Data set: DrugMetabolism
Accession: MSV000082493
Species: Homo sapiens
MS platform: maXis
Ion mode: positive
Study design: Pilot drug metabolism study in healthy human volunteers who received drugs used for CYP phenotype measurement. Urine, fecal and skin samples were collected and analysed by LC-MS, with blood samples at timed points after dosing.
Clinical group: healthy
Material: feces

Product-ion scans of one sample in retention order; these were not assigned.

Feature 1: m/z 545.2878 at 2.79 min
545.2865: 100
542.2798: 16
542.7812: 12
543.2732: 9
337.1013: 8
133.0802: 5
89.0562: 4
265.1343: 4
534.2968: 3
159.1247: 3
173.0776: 3
507.7671: 3
534.7938: 3
479.1488: 3
349.1843: 2
245.1021: 2
528.8591: 2
543.7750: 2
301.1535: 2
499.2054: 2
84.0752: 2
177.1145: 2

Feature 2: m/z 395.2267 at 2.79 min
272.1272: 100
89.0544: 41
166.0883: 37
188.1030: 34
144.0751: 29
133.0834: 27
177.1103: 26
210.1134: 24
211.0924: 11
221.1415: 8
126.0862: 8
245.0698: 7
90.0602: 5
145.0832: 5
219.1198: 5
303.1676: 5
87.0392: 5
199.0900: 5
273.1284: 5
241.0394: 4
231.1000: 4
134.0832: 4

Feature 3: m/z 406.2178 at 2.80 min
406.2168: 100
403.7109: 7
404.2090: 6
144.0735: 5
133.0883: 3
124.0762: 2
188.1000: 2
210.1120: 2
179.0662: 2
222.0769: 2
399.7782: 2
404.7048: 2
169.0944: 2
382.2469: 2
391.2273: 2
403.2049: 2
89.0528: 1
149.0570: 1
373.2027: 1
192.0984: 1
229.0815: 1
115.0732: 1

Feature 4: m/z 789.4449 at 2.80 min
789.4460: 100
785.4505: 3
787.3428: 3
755.3870: 3
787.4162: 2
454.9328: 2
416.1629: 2
445.1837: 2
159.1151: 2
155.0697: 2
191.0871: 2
315.1926: 2
746.8684: 2
539.2936: 2
786.4084: 2
474.1535: 2
754.5461: 2
125.0595: 2
599.2029: 2
743.0906: 2
95.0432: 2
426.9441: 2

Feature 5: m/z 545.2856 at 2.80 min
545.2876: 100
89.0546: 31
542.2758: 18
177.1072: 16
133.0828: 14
243.1186: 12
337.1019: 12
542.7705: 11
153.0795: 10
261.1319: 9
361.1450: 9
543.2943: 8
321.8146: 8
327.1949: 8
316.1752: 8
283.1804: 7
450.1736: 7
338.0984: 6
90.0583: 6
360.2041: 6
305.0582: 6
543.1685: 6

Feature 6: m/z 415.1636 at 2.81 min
415.1610: 100
263.0773: 62
245.0686: 35
89.0553: 33
133.0824: 27
227.0583: 25
177.1087: 21
413.2102: 18
166.0866: 17
221.1344: 12
209.0488: 9
188.1027: 9
144.0736: 8
155.0963: 7
107.0640: 7
243.1474: 6
309.1840: 6
153.0232: 5
321.1027: 5
210.1063: 5
232.1306: 5
208.0947: 5

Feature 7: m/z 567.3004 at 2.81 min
567.2992: 100
564.7963: 17
564.2859: 14
133.0825: 11
565.2866: 8
89.0560: 8
177.1109: 7
556.3074: 6
565.7899: 5
393.2224: 5
545.8182: 4
261.1406: 4
467.7360: 4
113.0550: 3
137.0556: 3
337.1089: 3
556.8149: 3
199.0930: 3
272.1492: 3
275.0620: 3
203.0344: 3
95.0439: 2

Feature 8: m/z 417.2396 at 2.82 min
166.0878: 100
89.0543: 97
133.0844: 83
188.1015: 65
144.0732: 43
415.1654: 38
210.1154: 31
177.1113: 31
232.1296: 28
417.2355: 20
263.0771: 19
155.0967: 16
245.0625: 15
276.1556: 15
221.1357: 12
175.0928: 11
227.0574: 11
167.0900: 10
239.1461: 9
265.1570: 8
107.0659: 8
90.0560: 8

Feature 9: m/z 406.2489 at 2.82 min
133.0829: 100
177.1078: 74
89.0555: 55
124.0769: 30
199.1226: 23
80.0491: 22
155.0966: 15
102.0629: 13
146.0925: 13
221.1404: 13
87.0393: 11
260.2724: 8
163.0747: 8
90.0560: 7
347.1299: 7
404.2080: 7
404.2348: 7
164.0985: 7
386.1686: 7
163.1290: 6
243.1649: 6
253.0584: 6

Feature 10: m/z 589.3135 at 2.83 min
589.3141: 100
586.3019: 22
586.8098: 14
578.3229: 5
587.3075: 5
337.1071: 3
371.2416: 2
283.1764: 2
578.8221: 2
481.2512: 2
365.1366: 2
437.2333: 2
305.1537: 2
134.0886: 2
89.0565: 1
133.0816: 1
550.2840: 1
575.1843: 1
587.2507: 1
89.0448: 1
327.1989: 1
564.7896: 1

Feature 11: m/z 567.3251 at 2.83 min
133.0835: 100
89.0560: 57
564.2982: 56
87.0401: 39
177.1117: 33
195.1192: 28
564.7931: 26
239.1484: 26
565.2875: 25
166.0840: 18
151.0951: 17
137.0578: 16
316.6795: 16
283.1760: 15
294.1673: 14
415.2538: 14
107.0706: 13
337.1097: 13
205.0989: 13
375.2001: 13
422.3495: 13
523.7977: 13

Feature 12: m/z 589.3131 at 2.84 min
589.3118: 100
586.3055: 12
586.8032: 11
578.3195: 10
133.0830: 9
89.0555: 7
587.3130: 5
578.8256: 4
283.1699: 4
177.1086: 4
134.0883: 3
243.1203: 3
195.1205: 2
327.1980: 2
305.1569: 2
579.3246: 2
239.1430: 2
175.1033: 2
228.1243: 1
371.2192: 1
281.1604: 1
375.0780: 1

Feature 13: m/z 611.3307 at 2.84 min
611.3256: 100
608.3149: 19
608.8174: 17
609.3220: 8
89.0538: 4
609.8198: 4
600.8311: 4
393.2131: 4
133.0834: 3
470.2652: 3
177.1075: 3
600.3324: 3
261.1420: 3
419.2263: 2
486.2592: 2
221.1295: 2
343.1611: 2
609.2411: 2
173.0753: 1
243.1215: 1
430.0434: 1
578.8384: 1

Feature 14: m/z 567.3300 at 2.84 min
89.0541: 100
337.1048: 73
287.1450: 58
338.1035: 57
177.1070: 55
564.8253: 53
133.0758: 50
564.2921: 50
239.1495: 43
565.2845: 43
564.2701: 37
131.0659: 35
243.1250: 34
549.0740: 34
137.0358: 33
251.1620: 33
195.1204: 32
437.2328: 32
151.0897: 30
325.1010: 30
427.0822: 30
489.5561: 30

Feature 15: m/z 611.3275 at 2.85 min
611.3267: 100
608.3161: 16
608.8206: 11
609.3170: 10
600.3339: 9
600.8330: 4
486.2562: 3
133.0802: 2
345.1780: 2
470.2623: 2
89.0541: 2
349.1863: 2
608.2479: 2
471.2735: 1
601.3290: 1
134.0843: 1
609.8245: 1
331.1756: 1
487.2605: 1
431.5289: 1
177.1065: 1
307.1639: 1

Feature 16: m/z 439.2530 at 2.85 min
89.0562: 100
166.0863: 64
133.0817: 54
144.0752: 36
177.1073: 33
188.1035: 25
232.1284: 20
439.2511: 16
221.1381: 14
210.1172: 10
361.1402: 9
131.0662: 9
134.0816: 9
437.2569: 9
254.1492: 9
276.1517: 9
256.0917: 8
222.1280: 8
90.0595: 8
90.0476: 8
208.1417: 8
283.1739: 8

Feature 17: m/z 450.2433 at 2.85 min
450.2442: 100
448.2213: 5
447.2285: 4
221.1376: 3
166.0877: 3
331.2033: 3
133.0818: 3
439.7650: 3
447.7299: 3
448.7219: 2
254.1399: 2
232.1271: 2
216.1008: 2
181.0461: 2
393.0900: 2
233.0686: 2
210.1167: 2
402.0997: 2
89.0577: 2
123.0614: 2
433.8674: 2
109.0630: 2

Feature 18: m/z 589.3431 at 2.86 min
337.1057: 100
133.0821: 74
177.1079: 66
586.7980: 40
89.0572: 38
586.3065: 34
195.1222: 32
587.3004: 29
375.2027: 26
131.0673: 23
338.1057: 21
361.1702: 19
415.2596: 19
578.8234: 19
239.1502: 18
503.3057: 17
250.1417: 16
175.1007: 16
199.0906: 15
331.1788: 15
405.1731: 15
196.1232: 15

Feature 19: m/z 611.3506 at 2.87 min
133.0819: 100
608.3188: 80
89.0554: 50
608.8134: 47
177.1095: 42
609.3279: 37
600.3309: 31
305.1553: 27
195.1202: 22
345.1788: 21
375.1998: 20
287.1502: 19
371.2356: 18
307.1727: 18
283.1741: 18
327.2032: 18
470.2557: 17
87.0395: 15
131.0678: 15
221.1341: 15
486.2534: 15
600.8121: 14

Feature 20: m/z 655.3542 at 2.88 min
655.3503: 100
652.3420: 21
652.8434: 12
653.3513: 9
644.3625: 8
133.0835: 6
644.8593: 6
338.1093: 5
89.0548: 4
337.1022: 3
177.1112: 3
653.8500: 2
393.2110: 2
287.1474: 2
645.3539: 2
221.1381: 2
338.2002: 1
349.1884: 1
199.0945: 1
243.1176: 1
331.1786: 1
653.2531: 1

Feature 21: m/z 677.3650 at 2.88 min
677.3622: 100
674.3507: 25
674.8554: 14
675.3586: 12
133.0810: 10
666.3677: 7
337.1094: 7
89.0537: 7
365.1271: 6
666.8762: 6
177.1114: 5
645.3694: 4
482.2626: 3
592.9365: 3
305.1599: 3
644.3538: 3
663.8478: 3
134.0800: 3
371.2350: 3
655.1827: 3
161.0713: 2
239.1467: 2

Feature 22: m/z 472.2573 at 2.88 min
472.2569: 100
133.0826: 13
89.0561: 9
177.1083: 8
102.0623: 5
469.2445: 5
221.1356: 5
166.0843: 5
470.2554: 4
469.7457: 4
87.0426: 4
347.1681: 4
461.7726: 3
144.0750: 3
345.1849: 3
349.1831: 3
254.1476: 2
146.0868: 2
444.7826: 2
199.1202: 2
180.1011: 2
391.1790: 2

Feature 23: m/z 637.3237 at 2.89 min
637.3229: 100
344.1732: 26
343.1635: 13
633.8459: 11
469.2602: 9
634.3434: 7
345.1747: 7
512.2391: 6
133.0824: 5
89.0549: 3
470.2587: 3
513.2421: 2
635.3040: 2
271.1383: 2
285.1613: 2
633.3417: 2
468.2515: 1
155.0671: 1
332.1342: 1

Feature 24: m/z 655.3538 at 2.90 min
655.3508: 100
652.3442: 20
652.8472: 14
653.3414: 12
89.0547: 11
133.0845: 10
177.1100: 7
338.1066: 7
644.3605: 6
337.1040: 6
644.8637: 5
645.3654: 4
653.8424: 3
331.1977: 3
393.2102: 3
221.1392: 3
331.1732: 3
239.1497: 2
287.1499: 2
338.1957: 2
327.2091: 2
199.0907: 2

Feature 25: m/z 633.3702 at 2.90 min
344.1709: 100
343.1669: 72
469.2558: 57
133.0823: 52
177.1107: 42
630.3330: 38
630.8292: 36
512.2385: 33
89.0536: 17
345.1600: 17
157.0824: 16
468.2462: 14
611.8571: 12
437.2254: 12
271.1426: 12
181.0895: 10
261.1249: 10
231.1257: 10
327.2061: 9
87.0385: 9
541.1694: 9
285.1508: 8

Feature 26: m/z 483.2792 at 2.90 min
133.0827: 100
177.1077: 32
188.1004: 26
166.0846: 25
144.0760: 25
153.0159: 25
361.1835: 23
89.0549: 21
210.1174: 20
464.8958: 17
480.2554: 15
481.2382: 13
459.2364: 13
168.1024: 13
459.8985: 13
126.0861: 12
163.0730: 12
353.1356: 12
150.0598: 11
180.0977: 11
273.1106: 11
137.0591: 10

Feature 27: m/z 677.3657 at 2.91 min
677.3641: 100
674.3544: 20
674.8613: 17
675.3613: 8
133.0823: 7
666.3705: 6
666.8764: 5
177.1099: 3
365.1391: 3
89.0550: 2
337.1021: 2
349.1780: 2
243.1236: 2
667.3754: 2
393.2076: 1
331.1761: 1
481.2636: 1
199.1001: 1
195.1178: 1
305.1538: 1
437.2372: 1
652.3452: 1

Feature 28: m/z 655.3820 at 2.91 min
652.3451: 100
133.0824: 79
337.1035: 69
177.1087: 54
338.1075: 48
89.0550: 42
87.0395: 34
652.8414: 33
221.1369: 27
155.0668: 26
653.3746: 24
419.2273: 22
327.2014: 21
357.1864: 20
219.1298: 18
287.1432: 18
609.3116: 15
269.1381: 15
415.2531: 14
331.1721: 12
265.1689: 12
339.1091: 12

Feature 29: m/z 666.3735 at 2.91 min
666.3785: 100
133.0835: 46
177.1107: 44
393.2112: 35
89.0536: 25
481.2542: 24
569.3188: 23
349.1806: 19
287.1526: 16
438.2363: 16
437.2286: 15
261.1311: 13
355.2748: 13
375.2015: 12
394.2112: 12
196.1011: 10
87.0414: 10
526.2967: 10
655.3796: 10
131.0659: 9
624.9116: 9
663.3318: 9

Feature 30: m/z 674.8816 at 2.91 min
133.0808: 100
666.3777: 67
177.1088: 58
89.0553: 54
87.0377: 43
287.1471: 33
365.1365: 28
327.2003: 26
666.8630: 25
463.2479: 21
95.0448: 20
199.0939: 20
437.2373: 18
338.1942: 18
307.1753: 16
393.2056: 15
667.3677: 15
195.1200: 15
217.0907: 14
349.1862: 14
376.2083: 13
394.2180: 13

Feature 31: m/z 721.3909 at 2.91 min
721.3908: 100
718.8845: 19
718.3817: 17
710.9080: 10
719.3808: 9
711.4010: 6
674.3567: 6
719.8844: 5
89.0552: 4
481.2600: 4
327.1992: 3
394.2255: 3
133.0809: 3
239.1424: 3
177.1147: 3
589.3507: 3
699.3620: 3
718.4904: 3
371.2234: 3
712.9480: 3
437.2511: 3
375.1978: 2

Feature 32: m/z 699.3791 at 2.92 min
699.3778: 100
696.3669: 23
696.8738: 15
697.3770: 9
133.0829: 7
688.3829: 5
697.8669: 4
89.0546: 4
688.8948: 3
493.1778: 3
177.1117: 2
137.0575: 2
481.2675: 2
221.1353: 1
360.2069: 1
134.0847: 1
233.0768: 1
349.1835: 1
393.2125: 1
243.1186: 1
569.3078: 1
305.1599: 1

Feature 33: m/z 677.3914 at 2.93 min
133.0819: 100
177.1095: 76
674.3558: 65
89.0538: 54
674.8569: 41
675.3604: 23
243.1223: 15
239.1447: 14
463.2568: 12
287.1523: 11
375.1991: 11
283.1704: 10
337.1118: 10
419.2253: 10
155.0649: 10
365.1293: 10
675.8582: 10
316.1804: 9
367.1937: 9
87.0391: 9
221.1383: 9
675.2946: 9

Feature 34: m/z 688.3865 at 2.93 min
688.3907: 100
133.0840: 67
177.1070: 52
349.1857: 40
437.2371: 35
221.1343: 29
525.2896: 29
89.0535: 28
569.3181: 25
233.0862: 24
567.7309: 22
517.2996: 21
685.9078: 21
305.1736: 21
677.4003: 20
685.3571: 19
283.0876: 18
677.8962: 18
685.8390: 18
393.2166: 17
327.2017: 16
686.3583: 16

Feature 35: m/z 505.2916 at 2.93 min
295.0486: 100
313.0599: 62
267.0538: 33
285.0611: 21
133.0836: 17
459.1383: 15
197.0111: 14
314.0578: 12
144.0731: 11
149.0554: 10
296.0548: 10
311.0793: 9
188.1009: 8
89.0547: 8
177.1123: 8
179.0032: 8
199.1222: 7
166.0906: 7
160.9874: 6
210.1121: 5
503.2571: 5
317.0608: 5

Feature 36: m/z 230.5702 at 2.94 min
105.0295: 100
197.0094: 44
215.0217: 32
207.0520: 27
178.9984: 26
160.9890: 21
149.0577: 20
150.0587: 15
145.0132: 14
163.0257: 13
106.0324: 10
225.0623: 9
181.0357: 5

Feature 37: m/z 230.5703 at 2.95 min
105.0293: 100
197.0099: 34
178.9988: 25
207.0518: 23
215.0188: 20
149.0569: 19
160.9876: 17
163.0240: 16
150.0592: 12
106.0327: 10
225.0614: 8
212.0988: 6
181.0364: 6

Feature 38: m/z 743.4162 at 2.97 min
743.4056: 100
740.9008: 14
740.3976: 14
133.0816: 11
741.4030: 10
177.1091: 8
89.0539: 7
732.9092: 6
732.4139: 6
533.1821: 3
221.1374: 3
131.0661: 3
327.1984: 3
239.1435: 3
733.9162: 3
155.0676: 3
195.1185: 3
741.3436: 2
569.3105: 2
134.0880: 2
201.1080: 2
283.1758: 2

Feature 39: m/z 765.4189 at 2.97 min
765.4160: 100
762.4039: 18
762.9112: 17
763.4185: 8
439.1813: 7
133.0840: 6
754.4285: 5
559.2216: 4
177.1110: 2
755.4279: 2
754.9547: 2
754.9137: 2
525.2859: 2
199.0958: 2
463.2583: 2
315.1357: 2
89.0561: 2
569.3217: 2
691.1619: 2
178.1165: 1
305.1571: 1
437.2394: 1

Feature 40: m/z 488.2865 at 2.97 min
488.2864: 100
196.1045: 44
153.0171: 9
178.0932: 8
197.1088: 7
137.0564: 6
277.1071: 6
163.0728: 5
89.0561: 3
195.0291: 3
449.1201: 3
486.5849: 3
180.0992: 3
486.2777: 2
485.2774: 2
450.1214: 2
468.1413: 2
361.1781: 2
179.0973: 2
313.0684: 2
344.0825: 2

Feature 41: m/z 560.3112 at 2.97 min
560.3105: 100
133.0827: 23
177.1107: 14
557.2971: 13
89.0540: 13
146.0892: 10
155.0974: 9
221.1387: 8
388.1711: 8
102.0620: 7
180.1003: 7
403.1413: 6
144.0744: 5
265.1690: 5
549.3132: 5
558.3114: 5
351.1429: 4
522.2427: 4
365.0299: 4
557.8300: 4
349.1874: 3
399.1831: 3

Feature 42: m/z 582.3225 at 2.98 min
582.3229: 100
580.3231: 12
177.1098: 11
133.0842: 11
579.8419: 9
89.0548: 9
567.2854: 7
144.0750: 5
579.3129: 5
243.1579: 4
221.1407: 4
579.3430: 4
277.0902: 3
571.8423: 3
562.3002: 3
229.0667: 3
166.0880: 3
561.9678: 3
309.1846: 3
199.1208: 3
571.3329: 3
347.1793: 3

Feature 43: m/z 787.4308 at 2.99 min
787.4276: 100
784.4213: 12
785.4200: 12
784.9493: 8
133.0828: 8
776.9302: 7
776.4358: 6
177.1092: 5
331.1841: 3
690.4124: 3
463.2533: 3
185.1320: 2
257.1623: 2
613.3420: 2
727.4741: 2
739.4510: 2
414.2014: 2
536.3135: 2
784.6519: 2
287.1479: 2
294.1893: 2
657.0120: 2

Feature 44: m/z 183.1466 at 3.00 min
156.1352: 100
183.1462: 40
159.9666: 13
141.9603: 12
161.0979: 7
152.9953: 6
75.0228: 5
140.9216: 5
165.9086: 5
88.9285: 4
171.0695: 4
161.0130: 4

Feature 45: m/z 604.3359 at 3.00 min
604.3340: 100
601.3314: 11
601.8662: 7
593.3466: 6
166.0888: 4
593.8370: 3
133.0836: 3
89.0549: 3
178.1127: 3
144.0742: 2
602.3571: 2
601.2766: 2
298.1825: 2
575.9398: 2
303.1683: 2
365.1266: 2
466.1981: 2
439.1901: 2
569.2991: 2
337.1021: 2
434.1609: 2
602.3194: 2

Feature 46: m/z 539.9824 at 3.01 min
89.0546: 100
133.0825: 97
177.1096: 33
113.0531: 13
294.1752: 12
188.1023: 11
337.1071: 10
415.2560: 10
283.1729: 10
131.0677: 9
239.1513: 9
538.1871: 9
327.2062: 8
261.1333: 8
175.1082: 8
204.0980: 7
371.2304: 7
155.0699: 7
243.1275: 7
303.1816: 7
331.1825: 7
210.1046: 6

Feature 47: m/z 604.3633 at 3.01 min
177.1097: 100
133.0845: 93
89.0548: 41
155.0953: 29
221.1360: 20
166.0906: 19
90.0585: 19
574.6146: 18
601.8319: 17
601.3325: 17
243.1510: 17
168.1058: 15
210.1149: 14
265.1635: 13
180.1007: 12
189.1199: 11
305.1755: 11
465.1412: 10
87.0377: 10
522.3323: 10
188.0944: 9
351.1831: 9

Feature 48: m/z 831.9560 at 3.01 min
831.9591: 100
828.9827: 18
829.4835: 11
828.4448: 8
829.4470: 6
89.0514: 6
507.2993: 6
722.9210: 5
133.0844: 5
810.1642: 5
823.9540: 5
829.0329: 5
525.3006: 5
829.9784: 5
563.3541: 4
481.2620: 4
337.0940: 4
283.1442: 4
613.3411: 4
820.9604: 4
821.9806: 4
830.4551: 4

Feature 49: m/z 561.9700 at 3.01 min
561.9679: 100
559.9609: 45
560.2933: 33
89.0563: 16
177.1076: 10
133.0809: 10
481.2685: 9
137.0585: 7
349.1838: 6
437.2274: 5
545.2886: 5
337.1163: 5
554.9713: 5
239.0805: 5
552.5076: 5
559.3082: 5
288.6981: 4
243.1194: 4
463.2485: 4
525.2911: 4
535.1329: 4
340.0421: 4

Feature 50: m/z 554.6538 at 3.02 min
133.0819: 100
89.0555: 76
177.1077: 61
87.0400: 50
243.1188: 20
90.0535: 18
261.1266: 17
199.1227: 17
247.7981: 16
283.1724: 14
327.2240: 14
551.3099: 14
542.2289: 14
525.2927: 14
331.1692: 13
552.6287: 13
313.0928: 13
371.2282: 12
489.2410: 12
538.6139: 12
541.7252: 12
219.0819: 11

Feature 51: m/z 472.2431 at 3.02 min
180.1000: 100
303.1702: 96
347.1591: 87
472.2409: 74
348.1617: 15
304.1730: 13
263.0893: 10
181.1048: 8
168.0625: 6
233.0718: 6
470.2841: 5
435.1414: 5
89.0555: 5
102.0657: 5
147.0413: 5
279.1601: 5
348.1100: 5
470.1885: 5
313.6579: 4
470.6858: 4
138.9862: 4
452.1153: 4

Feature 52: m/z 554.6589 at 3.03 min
133.0834: 100
89.0542: 79
177.1111: 73
87.0407: 26
525.2750: 24
459.2781: 20
463.2613: 20
144.0745: 19
244.1349: 17
243.1154: 16
551.7897: 16
180.0989: 15
219.1256: 15
331.1740: 15
503.2980: 15
239.1518: 14
361.0931: 14
437.2340: 14
199.0936: 13
414.1437: 13
432.0415: 13
469.0566: 12

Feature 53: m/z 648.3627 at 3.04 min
648.3590: 100
337.1044: 93
133.0818: 27
503.2548: 15
221.1303: 14
377.1732: 12
338.1098: 12
646.3861: 11
177.1113: 10
265.1448: 9
627.3271: 9
80.0497: 9
646.3475: 8
502.2580: 8
243.1480: 8
645.3544: 8
626.4372: 7
155.0957: 7
188.1005: 7
134.0855: 7
466.2342: 7
645.8271: 6

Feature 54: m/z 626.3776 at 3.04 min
623.0312: 100
468.2474: 34
624.0312: 24
593.3303: 17
594.3339: 12
344.1714: 7
469.2575: 6
615.3511: 5
89.0564: 5
623.3293: 5
624.3395: 5
133.0820: 4
611.6592: 4

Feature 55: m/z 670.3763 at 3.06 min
670.3737: 100
89.0547: 18
221.1379: 16
133.0838: 15
155.0957: 15
177.1094: 14
667.8768: 12
668.3983: 12
365.1263: 10
199.1256: 10
510.1889: 7
639.3293: 7
411.1629: 7
490.7139: 7
513.7032: 7
170.0904: 7
467.2571: 6
117.0664: 6
440.1950: 6
521.3234: 6
529.4435: 6
534.0073: 6

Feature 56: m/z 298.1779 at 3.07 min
126.0880: 100
298.1751: 63
166.0839: 35
83.0804: 26
127.0918: 18
180.1015: 8
197.1095: 8
211.1245: 7
275.1212: 6
150.0874: 6
285.1599: 4
212.1474: 4
224.1472: 4

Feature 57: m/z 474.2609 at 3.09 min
180.0993: 100
177.1099: 40
133.0840: 37
89.0544: 31
326.1538: 27
326.6625: 27
124.0750: 21
472.2861: 21
155.0964: 19
146.0892: 17
80.0511: 17
305.1814: 16
168.0994: 15
243.1510: 14
472.2483: 14
131.0659: 13
188.1078: 11
102.0621: 11
117.0859: 11
134.0805: 11
195.1351: 10
460.2473: 10

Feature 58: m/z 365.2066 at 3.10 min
240.1219: 100
365.2034: 80
180.0993: 58
305.1810: 14
347.1928: 12
241.1243: 10
222.1105: 10
181.1035: 5

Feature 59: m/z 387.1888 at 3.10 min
387.1894: 100
282.0828: 7
149.0565: 7
186.1393: 6
334.8650: 5
192.1053: 5
105.0732: 5
126.0506: 5
259.2105: 5
106.0612: 5
385.1458: 5
385.2458: 5
363.0474: 5
371.1794: 5
336.6818: 4
369.1194: 4
221.1218: 4
230.0988: 4
311.0897: 4
341.1373: 4
284.8552: 4
368.1579: 4

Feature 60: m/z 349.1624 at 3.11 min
349.1635: 100
293.2104: 5
160.9885: 4
300.1795: 4
179.1076: 4
261.1118: 4
127.1064: 4
212.1259: 4
229.1105: 4
313.2412: 4
225.0599: 4
269.1685: 4
157.0766: 4
199.8588: 4
347.1959: 3
224.0910: 3
171.1030: 3
309.1930: 3
282.9727: 3
326.6509: 3
243.1353: 3
254.1106: 3

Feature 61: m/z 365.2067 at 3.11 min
240.1201: 100
365.2057: 95
180.0964: 40
238.1052: 26
222.1013: 21
220.0941: 16
241.1246: 16
306.1750: 14
126.0895: 13
363.1676: 11
95.0581: 10
241.0641: 10
149.0560: 10
133.0874: 9
178.0351: 9
196.0971: 9
291.0548: 9
162.0885: 9
247.0788: 9
294.0851: 9
307.1099: 9
122.0675: 8

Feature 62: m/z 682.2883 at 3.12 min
331.2014: 100
333.2140: 20
208.1318: 17
332.2060: 15
405.2213: 15
206.1162: 14
449.2061: 13
365.1366: 10
278.1194: 9
682.2845: 8
322.1093: 7
366.1382: 7
209.1341: 6
447.1937: 6
371.2332: 5
680.2653: 5
334.2213: 5

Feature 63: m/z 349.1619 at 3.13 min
349.1610: 100
222.1083: 20
347.1688: 10
233.0772: 8
213.0795: 8
285.1983: 7
270.1981: 6
287.1573: 6
181.1318: 6
138.0497: 6
208.1259: 6
257.1898: 6
229.1164: 5
222.9945: 5
219.1344: 5
271.1872: 5
347.2130: 5
271.0924: 5
244.1352: 5
245.1100: 5
331.1790: 5
83.0753: 4
